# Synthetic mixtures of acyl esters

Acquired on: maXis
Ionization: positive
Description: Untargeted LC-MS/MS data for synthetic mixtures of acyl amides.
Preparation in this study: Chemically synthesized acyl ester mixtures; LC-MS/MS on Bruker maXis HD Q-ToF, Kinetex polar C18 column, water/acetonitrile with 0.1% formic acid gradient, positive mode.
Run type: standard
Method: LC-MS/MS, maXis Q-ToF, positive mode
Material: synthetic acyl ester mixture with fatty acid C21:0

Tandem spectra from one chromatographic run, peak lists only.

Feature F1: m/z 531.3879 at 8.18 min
m/z  Abund
181.0837  217
209.1455  186
251.1241  205
347.2910  629
529.3284  190
529.4476  215
531.3867  9999

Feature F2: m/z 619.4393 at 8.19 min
m/z  Abund
193.0857  350
211.0911  229
310.3117  217
311.3179  234
329.1553  265
456.0016  339
540.0073  796
574.5526  248
616.4116  265
616.5963  567
617.3115  271
617.4271  327
617.4740  361
619.4380  9999

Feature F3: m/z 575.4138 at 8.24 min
m/z  Abund
213.1603  222
255.1350  202
309.1327  258
573.4018  381
575.4142  9999

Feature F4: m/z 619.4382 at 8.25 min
m/z  Abund
310.3111  319
351.1717  405
477.9881  345
540.0077  1100
616.5864  535
619.4390  9999

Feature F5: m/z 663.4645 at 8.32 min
m/z  Abund
193.0843  410
328.1567  338
349.1639  338
350.3426  5175
351.3385  723
663.4651  9999

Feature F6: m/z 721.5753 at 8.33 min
m/z  Abund
237.1111  441
251.0922  495
395.2563  3005
396.2638  782
607.3874  832
717.6105  490
718.5895  525
719.6019  584
721.5750  9999

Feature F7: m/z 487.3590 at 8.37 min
m/z  Abund
181.0826  211
207.0976  221
484.4772  200
485.3461  344
487.3590  9999

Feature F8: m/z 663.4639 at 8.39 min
m/z  Abund
209.0769  753
350.3427  7660
351.3442  2300
352.3530  712
495.2631  494
551.3244  694
661.4085  459
663.4654  9999

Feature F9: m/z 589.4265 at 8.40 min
m/z  Abund
221.1106  359
589.4289  9999

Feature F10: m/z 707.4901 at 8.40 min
m/z  Abund
251.1241  410
265.1410  2746
266.1489  315
379.2097  2330
380.2139  765
463.3746  774
577.4456  1716
578.4537  463
705.3784  290
705.5267  9999
707.4891  2619

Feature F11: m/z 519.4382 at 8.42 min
m/z  Abund
219.1354  312
517.3708  9999
519.4396  3720

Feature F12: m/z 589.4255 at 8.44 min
m/z  Abund
181.0820  474
221.1172  507
587.4948  1103
589.4267  9999

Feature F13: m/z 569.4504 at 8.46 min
m/z  Abund
197.0786  206
243.1317  747
357.2737  247
371.2904  9999
372.2940  2374
373.2939  297
569.4538  1343

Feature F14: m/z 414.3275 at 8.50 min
m/z  Abund
237.1136  1985
414.3260  9999

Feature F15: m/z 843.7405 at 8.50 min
m/z  Abund
841.7476  860
843.7403  9999

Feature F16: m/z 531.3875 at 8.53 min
m/z  Abund
181.0846  352
529.2693  200
529.3662  240
531.3875  9999

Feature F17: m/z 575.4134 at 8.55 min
m/z  Abund
183.0589  250
197.0809  248
255.1216  260
319.1180  208
329.1597  200
573.2972  208
573.3318  220
573.4178  506
573.4945  238
575.4136  9999

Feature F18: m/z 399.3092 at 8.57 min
m/z  Abund
209.0791  500
399.3083  9999

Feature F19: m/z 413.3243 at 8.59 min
m/z  Abund
209.0766  601
255.1199  635
267.1248  448
413.3224  9999

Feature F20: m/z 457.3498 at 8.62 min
m/z  Abund
181.0811  362
195.1015  354
209.0762  473
235.1288  389
237.1104  465
255.1193  417
457.3506  9999

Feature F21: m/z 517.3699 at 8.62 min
m/z  Abund
293.1338  273
515.3555  758
515.4103  414
515.4523  333
517.3716  9999

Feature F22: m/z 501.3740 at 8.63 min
m/z  Abund
181.0841  468
195.0973  350
279.1524  275
499.3389  265
501.3764  9999

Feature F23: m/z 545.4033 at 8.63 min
m/z  Abund
165.0506  341
543.4000  612
545.4003  9999

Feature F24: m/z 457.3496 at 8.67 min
m/z  Abund
165.0504  414
183.0624  446
455.3232  592
457.3490  9999

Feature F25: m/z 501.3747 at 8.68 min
m/z  Abund
181.0820  428
223.0957  344
279.1553  335
295.1503  414
499.3654  471
501.3752  9999

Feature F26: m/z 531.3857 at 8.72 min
m/z  Abund
193.0845  167
271.1141  162
529.3725  262
529.4166  355
531.3857  9999

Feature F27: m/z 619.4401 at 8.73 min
m/z  Abund
329.1538  243
455.9900  320
540.0121  656
617.4460  354
617.5515  265
619.4372  9999

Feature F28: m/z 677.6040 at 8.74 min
m/z  Abund
181.0825  509
197.0750  601
329.1541  389
675.4802  349
677.6020  9999

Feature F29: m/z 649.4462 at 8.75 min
m/z  Abund
223.0970  655
338.3414  1622
351.1813  586
356.3512  717
589.3582  593
647.4396  1659
647.5410  561
649.4500  9999

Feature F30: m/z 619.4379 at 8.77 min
m/z  Abund
251.1263  253
540.0110  572
617.2939  286
617.3356  247
617.4410  509
617.5419  238
619.4390  9999

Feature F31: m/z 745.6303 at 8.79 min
m/z  Abund
183.0650  751
193.0809  507
195.1028  751
209.0742  1088
237.1085  713
255.1198  638
309.1207  538
309.1752  494
329.1566  557
385.1823  488
425.2133  494
433.3257  1225
439.1847  475
577.4457  507
709.3868  588
745.6313  9999

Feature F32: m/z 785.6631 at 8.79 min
m/z  Abund
195.0980  715
211.0903  591
239.1228  562
303.2317  1117
473.3599  2153
474.3590  839
615.5321  2394
616.5275  1584
782.5258  555
783.5392  1167
783.7332  927
785.6631  9999

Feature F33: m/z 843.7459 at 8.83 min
m/z  Abund
195.0957  457
841.6917  710
843.7435  9999

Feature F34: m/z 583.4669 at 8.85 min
m/z  Abund
163.0729  515
223.0960  212
249.1083  399
257.1502  737
295.1603  220
311.1479  300
371.2250  217
371.2896  9999
372.2933  1684
581.2875  259
583.4644  1909

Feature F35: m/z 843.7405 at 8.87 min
m/z  Abund
253.1019  381
841.6974  578
843.7407  9999

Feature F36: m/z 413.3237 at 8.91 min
m/z  Abund
413.2468  543
413.3229  9999

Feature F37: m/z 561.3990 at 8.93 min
m/z  Abund
282.2804  346
559.3057  334
559.3951  992
561.3962  9999

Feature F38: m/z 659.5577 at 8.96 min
m/z  Abund
179.0657  214
195.0945  204
329.1573  244
335.2255  186
617.5132  973
618.4979  197
657.4435  177
657.5808  439
659.5573  9999

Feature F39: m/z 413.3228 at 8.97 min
m/z  Abund
411.2018  540
413.3233  9999

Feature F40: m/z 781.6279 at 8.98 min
m/z  Abund
193.0782  504
253.1014  585
437.2176  759
455.3142  7846
456.3194  2375
473.3244  840
781.6296  9999

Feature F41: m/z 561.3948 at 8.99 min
m/z  Abund
559.3795  889
559.4236  776
561.3961  9999

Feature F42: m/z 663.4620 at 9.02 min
m/z  Abund
195.0981  538
267.1186  403
660.5640  740
661.4174  409
661.4591  740
661.5375  2981
663.4613  9999

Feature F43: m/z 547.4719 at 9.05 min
m/z  Abund
255.1153  356
487.4235  296
545.3105  402
545.4028  9999
547.4734  3879

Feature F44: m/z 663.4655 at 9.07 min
m/z  Abund
661.4050  349
661.4913  594
661.5316  585
663.4654  9999

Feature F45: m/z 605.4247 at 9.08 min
m/z  Abund
602.5554  3049
603.4048  1300
603.4552  573
603.5493  2231
605.4213  9999

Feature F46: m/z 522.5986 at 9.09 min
m/z  Abund
177.0872  324
179.0678  378
222.0896  420
233.1137  316
237.1109  416
267.1216  387
270.3185  354
291.1620  428
298.3487  549
519.3375  341
519.3746  378
520.5891  329
522.5969  9999

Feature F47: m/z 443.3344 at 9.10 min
m/z  Abund
177.0916  228
181.0822  257
195.1013  249
197.0786  215
237.1091  263
255.1207  386
443.3344  9999

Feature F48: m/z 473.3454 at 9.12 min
m/z  Abund
181.0806  341
471.3269  558
473.3454  9999

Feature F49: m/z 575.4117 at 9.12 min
m/z  Abund
211.0931  236
572.4655  243
573.4135  390
575.4149  9999

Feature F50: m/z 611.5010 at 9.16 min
m/z  Abund
181.0836  331
209.0835  200
219.1374  196
223.0959  311
237.1139  234
251.1237  173
285.1803  250
295.1485  243
309.1317  178
323.1492  191
325.1639  297
329.1576  275
609.3536  444
611.4999  9999

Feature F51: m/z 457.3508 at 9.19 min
m/z  Abund
209.0788  425
255.1227  434
457.3520  9999

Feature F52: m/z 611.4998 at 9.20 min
m/z  Abund
163.0711  353
177.1106  361
179.1066  541
181.0821  443
195.1002  945
209.0754  545
221.1144  475
237.1081  643
239.1277  353
255.1156  357
263.1590  326
267.1218  302
285.1852  310
295.1536  404
509.2272  298
609.3642  765
611.5003  9999

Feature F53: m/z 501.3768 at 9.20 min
m/z  Abund
235.1345  283
255.1211  440
499.3519  300
501.3766  9999

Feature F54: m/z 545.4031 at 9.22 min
m/z  Abund
181.0839  402
543.3679  478
545.4026  9999

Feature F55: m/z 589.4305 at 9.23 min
m/z  Abund
153.0510  503
255.1172  373
329.1554  737
587.5051  573
589.4301  9999

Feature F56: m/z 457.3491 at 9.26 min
m/z  Abund
181.0835  435
197.0773  421
235.1348  352
237.1109  371
455.3118  394
457.3492  9999

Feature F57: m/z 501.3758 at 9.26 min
m/z  Abund
237.1123  343
499.2534  356
501.3767  9999

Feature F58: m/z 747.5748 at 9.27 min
m/z  Abund
181.0813  661
197.0790  748
251.1263  1601
253.1048  514
307.1877  3117
421.2569  2250
463.3745  748
577.4411  888
578.4447  868
745.6341  895
747.5739  9999

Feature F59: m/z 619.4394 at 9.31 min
m/z  Abund
295.1526  434
540.0168  530
558.0203  359
561.3749  271
617.4390  370
619.4367  9999

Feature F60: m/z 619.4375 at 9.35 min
m/z  Abund
149.1347  280
291.1165  307
295.1548  280
393.9713  259
455.9947  338
477.9910  283
540.0137  450
616.4510  273
617.4313  556
619.4397  9999

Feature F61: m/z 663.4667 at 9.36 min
m/z  Abund
209.0754  629
661.3979  422
661.4581  629
663.4641  9999

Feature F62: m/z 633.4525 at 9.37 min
m/z  Abund
195.1025  663
263.0873  469
329.1584  1009
349.1629  640
631.4481  680
633.4543  9999

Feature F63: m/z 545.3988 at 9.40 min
m/z  Abund
179.0696  368
255.1207  379
545.4012  9999

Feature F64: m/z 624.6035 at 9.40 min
m/z  Abund
153.1654  536
197.0794  529
219.2070  1595
220.1382  536
220.2147  747
221.1178  652
237.2193  2457
279.1666  659
295.2985  2593
307.1494  645
313.3062  590
323.1485  699
477.9880  672
540.0052  523
621.4372  869
622.0286  9999
622.4053  529
623.0330  2573

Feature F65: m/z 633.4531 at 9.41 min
m/z  Abund
183.0591  633
279.1213  523
295.1152  529
329.1576  798
633.4516  9999

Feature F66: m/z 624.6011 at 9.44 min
m/z  Abund
149.1355  748
151.1505  748
181.0825  819
183.0625  662
219.2097  1952
237.1114  691
237.2203  1723
238.2205  641
255.2328  1452
295.2988  1816
296.3003  705
313.3097  655
325.1626  648
477.9875  790
540.0049  1261
621.4471  1025
622.0249  9999
623.0250  1503

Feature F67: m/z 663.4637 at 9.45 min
m/z  Abund
181.0854  414
351.1437  465
661.3426  399
661.4147  634
661.4614  593
661.5266  1160
663.4642  9999

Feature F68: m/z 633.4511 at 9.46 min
m/z  Abund
193.0841  552
256.1297  699
351.1399  545
365.1960  678
631.4421  839
633.4524  9999

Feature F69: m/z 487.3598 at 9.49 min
m/z  Abund
485.3493  402
487.3600  9999

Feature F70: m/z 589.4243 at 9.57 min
m/z  Abund
587.3004  360
587.4895  571
587.5427  1235
589.4263  9999

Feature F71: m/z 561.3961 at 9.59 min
m/z  Abund
181.0876  372
307.1531  424
310.3105  507
559.3241  376
559.3725  856
561.3947  9999

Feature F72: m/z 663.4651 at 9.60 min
m/z  Abund
330.1653  386
597.4837  395
661.3422  583
661.4635  846
661.5390  1048
663.4651  9999

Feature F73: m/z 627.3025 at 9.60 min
m/z  Abund
153.1397  815
165.0543  633
209.0761  871
221.1125  689
253.1360  752
269.1266  768
311.1654  610
341.1496  800
345.2769  1029
346.2780  902
625.3999  736
625.5157  9999

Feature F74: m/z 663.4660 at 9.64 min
m/z  Abund
495.2634  573
597.4885  652
661.4288  514
661.4682  981
661.5367  599
663.4684  9999
